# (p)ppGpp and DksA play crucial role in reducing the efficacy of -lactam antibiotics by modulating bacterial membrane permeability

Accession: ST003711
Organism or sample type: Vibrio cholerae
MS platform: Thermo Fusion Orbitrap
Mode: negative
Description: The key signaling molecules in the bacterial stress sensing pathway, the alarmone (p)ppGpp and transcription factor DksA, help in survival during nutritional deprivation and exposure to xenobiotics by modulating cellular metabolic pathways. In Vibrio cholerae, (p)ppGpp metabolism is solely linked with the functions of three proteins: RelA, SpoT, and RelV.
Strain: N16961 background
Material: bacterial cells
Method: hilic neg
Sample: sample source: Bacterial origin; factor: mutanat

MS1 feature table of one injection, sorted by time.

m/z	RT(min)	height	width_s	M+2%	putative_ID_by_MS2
778.993	7.38	1.2e5	16	-
523.001	7.38	1.2e5	18	-
396.972	7.38	1.2e5	20	-
605.004	7.38	9.5e4	18	-
873.986	7.38	9.1e4	11	-
731.992	7.38	9.0e4	14	-
860.996	7.38	8.4e4	18	-
686.018	7.38	8.2e4	9	-
772.995	7.38	7.8e4	14	-
364.979	7.38	7.2e4	21	-
854.998	7.38	6.8e4	11	-
702.971	7.38	6.6e4	14	-
635.992	7.38	6.2e4	14	-
620.968	7.38	6.1e4	14	-
743.973	7.38	5.9e4	18	-
985.511	7.38	5.5e4	9	-
141.017	7.41	1.0e8	18	1
345.016	7.41	2.1e6	21	2
455.014	7.41	2.0e6	18	3
656.997	7.41	1.3e6	14	4
574.994	7.41	1.3e6	16	4
509.022	7.41	8.9e5	18	3
591.025	7.41	3.1e5	16	-
697.998	7.41	2.9e5	14	-
615.995	7.41	2.1e5	14	-
780.001	7.41	1.8e5	14	-
362.982	7.41	1.8e5	21	-
806.988	7.41	1.6e5	16	-
750.981	7.41	1.4e5	16	-
791.982	7.41	1.3e5	14	-
888.991	7.41	1.3e5	14	-
690.992	7.41	1.3e5	14	-
608.990	7.41	1.2e5	16	-
696.989	7.41	1.2e5	20	-
932.028	7.41	1.1e5	7	-
698.500	7.41	1.1e5	9	-
649.989	7.41	9.5e4	14	-
832.985	7.41	9.0e4	14	-
616.497	7.41	6.4e4	14	-
687.007	7.41	6.0e4	18	-
305.023	7.44	2.8e7	16	2
387.026	7.44	2.4e7	14	2
223.020	7.44	1.6e7	18	1
469.029	7.44	1.5e7	13	3
551.032	7.44	1.0e7	13	3
633.035	7.44	6.2e6	14	4
715.038	7.44	3.8e6	13	4
537.017	7.44	1.6e6	16	3
797.042	7.44	1.3e6	11	7
739.000	7.44	1.1e6	13	4
619.020	7.44	1.0e6	14	4
821.004	7.44	8.2e5	14	4
903.006	7.44	8.1e5	11	6
701.023	7.44	6.6e5	14	4
879.045	7.44	5.9e5	14	-
985.010	7.44	4.4e5	11	-
961.049	7.44	2.9e5	13	-
783.026	7.44	2.5e5	14	-
124.001	7.44	2.1e5	11	-
926.968	7.44	1.9e5	16	-
809.023	7.44	1.8e5	9	-
768.021	7.44	1.6e5	7	-
727.019	7.44	1.5e5	7	-
891.026	7.44	1.5e5	7	-
657.499	7.44	1.4e5	13	-
850.024	7.44	1.4e5	9	-
709.979	7.44	1.3e5	16	-
140.572	7.44	1.3e5	9	-
973.030	7.44	1.3e5	5	-
865.030	7.44	1.2e5	11	-
739.502	7.44	1.2e5	9	-
526.988	7.44	1.1e5	18	-
944.008	7.44	1.0e5	7	-
920.047	7.44	9.3e4	11	-
947.033	7.44	9.2e4	9	-
970.994	7.44	9.1e4	14	-
761.013	7.44	8.6e4	9	-
809.524	7.44	8.5e4	7	-
838.043	7.44	8.4e4	9	-
802.015	7.44	8.2e4	9	-
813.996	7.44	8.2e4	9	-
884.018	7.44	8.0e4	9	-
780.504	7.44	7.2e4	11	-
914.987	7.44	7.2e4	9	-
843.016	7.44	6.9e4	9	-
850.527	7.44	6.6e4	9	-
821.505	7.44	6.4e4	11	-
533.992	7.44	6.3e4	16	-
891.528	7.44	6.3e4	7	-
720.012	7.44	6.2e4	9	-
903.508	7.44	6.1e4	7	-
925.019	7.44	5.8e4	7	-
127.996	7.44	5.7e4	21	-
955.989	7.44	5.5e4	11	-
731.014	7.47	2.3e5	7	-
754.974	7.47	7.4e4	9	-
141.032	7.50	2.6e6	7	-
141.000	7.50	2.4e6	7	-
141.034	7.50	2.3e6	9	-
140.998	7.50	2.2e6	7	-
141.035	7.50	2.1e6	7	-
141.037	7.50	2.0e6	7	-
140.997	7.50	1.9e6	9	-
140.995	7.50	1.9e6	7	-
141.039	7.50	1.8e6	9	-
140.993	7.50	1.7e6	9	-
141.043	7.50	1.5e6	9	-
140.990	7.50	1.4e6	7	-
140.988	7.50	1.4e6	7	-
141.048	7.50	1.3e6	7	-
140.984	7.50	1.2e6	7	-
140.979	7.50	1.0e6	12	-
141.057	7.50	9.9e5	7	-
140.974	7.50	9.1e5	9	-
140.963	7.50	7.1e5	12	-
403.001	7.50	7.0e5	7	5
567.006	7.50	6.8e5	9	-
485.003	7.50	6.7e5	9	-
320.997	7.50	6.6e5	7	-
141.086	7.50	5.7e5	11	-
141.098	7.50	4.8e5	9	-
140.918	7.50	4.3e5	16	-
141.115	7.50	4.2e5	9	-
141.116	7.50	4.1e5	11	-
140.916	7.50	4.0e5	7	-
649.011	7.50	3.8e5	11	-
550.947	7.50	3.2e5	11	-
99.006	7.53	5.5e5	28	-
360.990	7.53	2.0e5	9	-
328.984	7.53	1.6e5	23	-
442.993	7.53	1.5e5	9	-
590.968	7.53	1.3e5	9	-
672.971	7.53	1.2e5	11	-
278.987	7.53	1.1e5	12	-
508.965	7.53	1.0e5	9	-
238.994	7.53	1.0e5	12	-
524.996	7.53	8.2e4	9	-
246.981	7.56	1.8e5	11	-
426.962	7.56	6.9e4	14	-
262.955	7.59	6.8e4	21	-
133.014	8.06	8.1e4	53	-	C4H5O5-
96.970	8.09	1.9e5	847	-	H2O4P-
121.029	8.09	6.4e4	223	-
145.098	8.54	3.3e5	12	-
133.014	8.54	7.7e4	28	-	C4H5O5-
173.104	8.62	1.1e5	12	-	C6H13N4O2-
108.902	9.39	6.0e4	96	-
108.902	10.57	5.5e4	42	-
116.972	10.72	6.3e4	23	-
89.024	10.75	5.9e4	50	-
108.902	11.10	5.9e4	27	-
108.902	11.49	5.8e4	20	-
89.024	11.70	6.4e4	18	-
89.024	12.29	5.6e4	71	-
122.025	12.49	6.2e4	346	-
108.902	12.88	5.9e4	42	-
121.029	13.20	6.0e4	64	-
108.902	13.38	5.9e4	32	-
89.024	14.14	6.1e4	74	-
116.972	14.14	5.7e4	66	-
108.902	14.17	6.1e4	85	-
116.972	14.50	5.5e4	88	-
122.025	15.26	6.3e4	141	-
89.024	15.44	6.7e4	185	-
101.024	16.08	6.2e4	236	-	C4H5O3-
217.003	16.58	1.2e5	590	-
75.009	16.93	5.5e4	44	-
75.009	17.22	5.8e4	14	-
101.024	17.34	5.6e4	46	-
75.009	18.25	7.3e4	57	-
75.009	18.43	6.6e4	65	-
101.024	18.99	6.4e4	113	-
89.024	19.08	6.6e4	138	-
122.025	19.14	6.9e4	231	-
121.029	19.20	6.6e4	76	-
297.153	19.40	2.5e5	9	5	C16H25O3S-
311.169	19.46	9.6e5	9	5	C17H27O3S-
325.184	19.46	9.2e5	9	4
279.233	19.46	1.2e5	9	-
255.233	19.49	1.0e6	11	2	C16H31O2-
339.200	19.49	1.8e5	9	4
227.005	19.49	1.1e5	525	-
281.249	19.52	2.1e5	11	-
283.264	19.55	1.0e6	12	2
155.002	19.55	1.5e5	810	-
166.984	19.55	1.4e5	670	-
83.025	19.61	5.6e4	23	-
134.895	20.17	7.9e4	94	-
98.967	20.41	7.0e4	145	-
132.946	20.56	1.5e5	849	-
135.921	21.18	5.7e4	46	-
135.921	21.77	6.4e4	44	-
94.925	21.80	5.6e4	62	-
197.808	22.09	9.2e4	71	-
195.811	22.12	7.3e4	71	-
127.001	22.15	5.7e4	43	-
